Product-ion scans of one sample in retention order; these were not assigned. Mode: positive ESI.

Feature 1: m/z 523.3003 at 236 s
<m_z>329.3241 311.3145 195.0359 328.3242 117.0708 221.1302 325.1962 184.0729 310.3099 333.0348 315.0276 196.0387 100.1109 403.2095</m_z>
<relInt>1.00 0.54 0.48 0.38 0.36 0.27 0.26 0.26 0.17 0.13 0.13 0.13 0.10 0.08</relInt>

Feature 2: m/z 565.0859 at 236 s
<m_z>371.0537 195.0355 329.0087 565.0809 310.9972</m_z>
<relInt>1.00 0.24 0.10 0.06 0.05</relInt>

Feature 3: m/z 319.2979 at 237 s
<m_z>125.1076 95.0891 81.0722 116.9709 67.0559 259.0657 214.9519 135.1292 83.0885 213.1246 169.1581 121.0991 69.0742</m_z>
<relInt>1.00 0.98 0.87 0.48 0.43 0.36 0.33 0.26 0.20 0.11 0.10 0.08 0.06</relInt>

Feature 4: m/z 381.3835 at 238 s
<m_z>381.3865 321.2128 364.3146 363.2596 321.0191 319.3052 238.9993 260.9578 195.0300 339.2176 364.0031 161.1367 336.3384 303.9784</m_z>
<relInt>1.00 0.79 0.40 0.33 0.21 0.21 0.21 0.19 0.19 0.14 0.11 0.11 0.11 0.10</relInt>

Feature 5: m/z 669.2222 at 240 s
<m_z>669.2204 59.0629 441.9941 195.0329 279.0945 445.0185 636.0195 609.3224 440.9838 618.0123 625.2717 581.2889 565.3120 625.2240</m_z>
<relInt>1.00 0.20 0.08 0.06 0.05 0.04 0.03 0.03 0.03 0.03 0.02 0.02 0.02 0.02</relInt>

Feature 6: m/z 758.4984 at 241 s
<m_z>758.5085 740.4984 599.4661 184.0722 581.4571 339.2921 617.4781 722.4661 722.4891 393.2978 281.0489</m_z>
<relInt>1.00 0.60 0.37 0.12 0.11 0.08 0.07 0.06 0.06 0.04 0.03</relInt>

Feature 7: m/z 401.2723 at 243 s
<m_z>401.2725 289.0728 383.3287 341.0965 301.1528 365.3199 209.0840 296.9603 383.3482 287.1343 149.0203 240.2364 214.9548 261.1220</m_z>
<relInt>1.00 0.05 0.03 0.02 0.01 0.01 0.01 0.01 0.01 0.01 0.01 0.01 0.01 0.01</relInt>

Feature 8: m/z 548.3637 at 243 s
<m_z>354.3372 336.3268 195.0371 548.3710 489.2492 531.4387 490.3345</m_z>
<relInt>1.00 0.73 0.22 0.14 0.08 0.07 0.04</relInt>

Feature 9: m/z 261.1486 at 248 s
<m_z>98.9753 159.0342 160.0007 141.0048 99.9802 208.1708 158.9958 140.0051 160.0459 99.9893</m_z>
<relInt>1.00 0.27 0.26 0.24 0.21 0.17 0.15 0.13 0.11 0.06</relInt>

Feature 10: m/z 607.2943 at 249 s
<m_z>413.2668 217.0176 607.2947</m_z>
<relInt>1.00 0.47 0.39</relInt>

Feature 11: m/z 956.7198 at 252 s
<m_z>391.2853 149.0231 956.7236 369.3552 279.1612 167.0355 408.3127 566.4413</m_z>
<relInt>1.00 0.15 0.12 0.09 0.07 0.06 0.06 0.05</relInt>

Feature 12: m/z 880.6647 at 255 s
<m_z>490.3909 100.1129</m_z>
<relInt>1.00 0.13</relInt>

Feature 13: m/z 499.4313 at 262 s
<m_z>499.4241 379.2783 377.2735 378.2743 373.9738 59.0625 439.3095 195.0347 397.2877 217.0139 391.9927 201.0481 291.0293 482.3578</m_z>
<relInt>1.00 0.72 0.46 0.26 0.24 0.24 0.21 0.16 0.11 0.09 0.07 0.05 0.05 0.05</relInt>

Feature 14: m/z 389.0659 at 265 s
<m_z>195.0362 116.9678 371.0559 389.0659 134.9783</m_z>
<relInt>1.00 0.30 0.19 0.06 0.04</relInt>

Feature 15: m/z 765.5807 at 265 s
<m_z>765.5730 427.0106 427.2892 184.0729 445.0249 747.5756 324.9050 582.5059 571.3057 688.4811</m_z>
<relInt>1.00 0.75 0.17 0.16 0.15 0.09 0.06 0.04 0.04 0.03</relInt>

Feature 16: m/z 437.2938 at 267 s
<m_z>377.2726 59.0627 395.2852 256.9652 378.2738</m_z>
<relInt>1.00 0.12 0.10 0.07 0.05</relInt>

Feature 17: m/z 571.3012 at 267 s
<m_z>571.3036 536.3566 232.9811 372.2253 250.9918 377.2698 511.2088 554.4691 195.0360 413.2729 467.2721 59.0623 377.0869 513.2850</m_z>
<relInt>1.00 0.16 0.15 0.07 0.06 0.05 0.04 0.04 0.04 0.02 0.02 0.02 0.02 0.02</relInt>

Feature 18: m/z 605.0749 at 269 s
<m_z>217.0178 411.0459 605.0672</m_z>
<relInt>1.00 0.93 0.16</relInt>

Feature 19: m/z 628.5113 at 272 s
<m_z>628.5162 485.3453 611.4880 371.0997 355.0725 359.2077 569.3472 341.0179 266.9995 445.1186 133.0867 291.2334 223.0665 429.0843</m_z>
<relInt>1.00 0.35 0.19 0.16 0.14 0.08 0.08 0.06 0.05 0.05 0.04 0.04 0.04 0.04</relInt>

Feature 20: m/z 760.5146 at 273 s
<m_z>742.5164 601.4807 184.0732 724.4915 583.4740 339.2908 341.3034 619.4913</m_z>
<relInt>1.00 0.69 0.36 0.11 0.10 0.10 0.06 0.04</relInt>

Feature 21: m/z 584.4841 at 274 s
<m_z>584.4827 441.3282 315.1810 371.2273 567.4705 567.4406 360.3254 133.0872 372.0569 524.2396 291.2355 177.1239 195.0343 121.0707</m_z>
<relInt>1.00 0.29 0.15 0.11 0.10 0.09 0.09 0.07 0.07 0.07 0.05 0.05 0.05 0.04</relInt>

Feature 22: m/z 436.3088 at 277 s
<m_z>436.3094 376.2891 394.3032 374.2773 391.2836 149.0241 419.3189 98.9754</m_z>
<relInt>1.00 0.76 0.15 0.09 0.09 0.07 0.06 0.04</relInt>

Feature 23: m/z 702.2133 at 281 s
<m_z>702.2142 355.0711 371.1019 429.0897 445.1202 341.0181 281.0525 223.0637 667.1814 266.9994 297.0828 207.0331</m_z>
<relInt>1.00 0.72 0.62 0.46 0.44 0.30 0.21 0.13 0.13 0.12 0.09 0.04</relInt>

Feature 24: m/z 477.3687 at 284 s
<m_z>59.0630 477.3672 195.0421 417.1606 335.1875 436.3732 283.3328 460.2732 460.3065 454.3938 149.0532 215.1466 196.0482</m_z>
<relInt>1.00 0.94 0.10 0.10 0.09 0.08 0.06 0.06 0.06 0.06 0.05 0.04 0.04</relInt>

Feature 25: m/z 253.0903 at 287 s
<m_z>195.0358 116.9678 59.0625 253.0880 134.9778</m_z>
<relInt>1.00 0.72 0.38 0.11 0.05</relInt>

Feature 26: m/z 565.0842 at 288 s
<m_z>371.0541 195.0365 329.0088 565.0806</m_z>
<relInt>1.00 0.28 0.12 0.07</relInt>

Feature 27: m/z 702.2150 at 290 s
<m_z>702.2147 355.0704 371.1013 445.1211 429.0893 341.0183 281.0514 667.1765 223.0628 267.0005 297.0851 284.3312 519.1332 207.0309</m_z>
<relInt>1.00 0.68 0.65 0.43 0.42 0.30 0.20 0.15 0.14 0.12 0.11 0.06 0.04 0.04</relInt>

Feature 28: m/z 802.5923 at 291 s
<m_z>802.5866 784.5773 184.0731 643.5269 661.4908 661.5391 766.5392 759.4547 341.3044</m_z>
<relInt>1.00 0.33 0.15 0.07 0.04 0.02 0.01 0.01 0.01</relInt>

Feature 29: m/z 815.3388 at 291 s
<m_z>815.3375 195.0358 116.9685 621.0366 603.0208 779.5440 797.5498 337.2737 184.0734 427.0121 780.5215</m_z>
<relInt>1.00 0.94 0.09 0.08 0.07 0.06 0.06 0.05 0.05 0.04 0.04</relInt>

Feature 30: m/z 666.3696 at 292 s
<m_z>621.3131 666.3680 284.3327 509.1894 565.2296</m_z>
<relInt>1.00 0.94 0.11 0.09 0.05</relInt>

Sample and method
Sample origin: Homo sapiens
Sample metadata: strain: HepG2; method: positive mode QTOF; material: cultured liver cells
Title: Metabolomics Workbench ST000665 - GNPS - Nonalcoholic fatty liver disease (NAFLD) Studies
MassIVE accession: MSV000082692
